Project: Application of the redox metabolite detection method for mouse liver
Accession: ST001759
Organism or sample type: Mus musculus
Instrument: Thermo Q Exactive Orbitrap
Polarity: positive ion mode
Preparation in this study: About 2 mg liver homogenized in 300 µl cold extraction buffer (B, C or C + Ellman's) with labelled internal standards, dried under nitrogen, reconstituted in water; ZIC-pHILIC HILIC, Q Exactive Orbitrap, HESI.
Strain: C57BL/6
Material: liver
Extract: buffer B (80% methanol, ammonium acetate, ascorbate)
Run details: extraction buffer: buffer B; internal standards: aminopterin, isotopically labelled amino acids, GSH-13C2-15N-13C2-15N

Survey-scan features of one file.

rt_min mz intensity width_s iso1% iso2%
14.49 755.852 2.5e4 11 - -
14.52 793.396 4.2e4 15 - -
14.52 810.351 3.4e4 17 - -
14.52 90.055 3.3e4 204 - -
14.52 181.122 2.4e4 9 - -
14.54 933.344 1.2e5 17 - -
14.54 933.404 8.0e4 20 - -
14.54 793.596 7.5e4 12 - -
14.54 933.286 4.7e4 23 - -
14.54 793.745 4.1e4 20 - -
14.54 482.405 3.6e4 103 - -
14.54 173.165 3.5e4 94 - -
14.54 358.980 2.9e4 33 - -
14.54 350.326 2.8e4 54 - -
14.54 198.113 2.5e4 17 - -
14.54 322.295 2.4e4 11 - -
14.54 120.044 2.3e4 33 - -
14.57 342.139 2.5e5 6 - -
14.57 255.097 2.0e5 38 11 -
14.57 364.121 1.8e5 6 - -
14.57 162.112 1.6e5 6 - -
14.57 204.123 1.3e5 6 - -
14.57 202.069 1.0e5 6 - -
14.57 132.077 7.5e4 8 - -
14.57 147.076 7.3e4 15 - -
14.57 835.360 7.1e4 8 - -
14.57 309.129 6.0e4 11 - -
14.57 137.046 5.9e4 11 - -
14.57 793.694 4.8e4 15 - -
14.57 208.118 3.9e4 12 - -
14.57 372.066 2.3e4 9 - -
14.57 222.113 2.3e4 11 - -
14.62 186.912 4.4e4 98 - -
14.62 714.557 3.6e4 11 - -
14.62 721.404 2.5e4 9 - -
14.64 424.363 2.6e4 8 - -
14.64 118.069 2.5e4 110 - -
14.67 793.793 3.4e4 18 - -
14.69 881.604 4.5e4 14 - -
14.69 171.959 2.3e4 23 - -
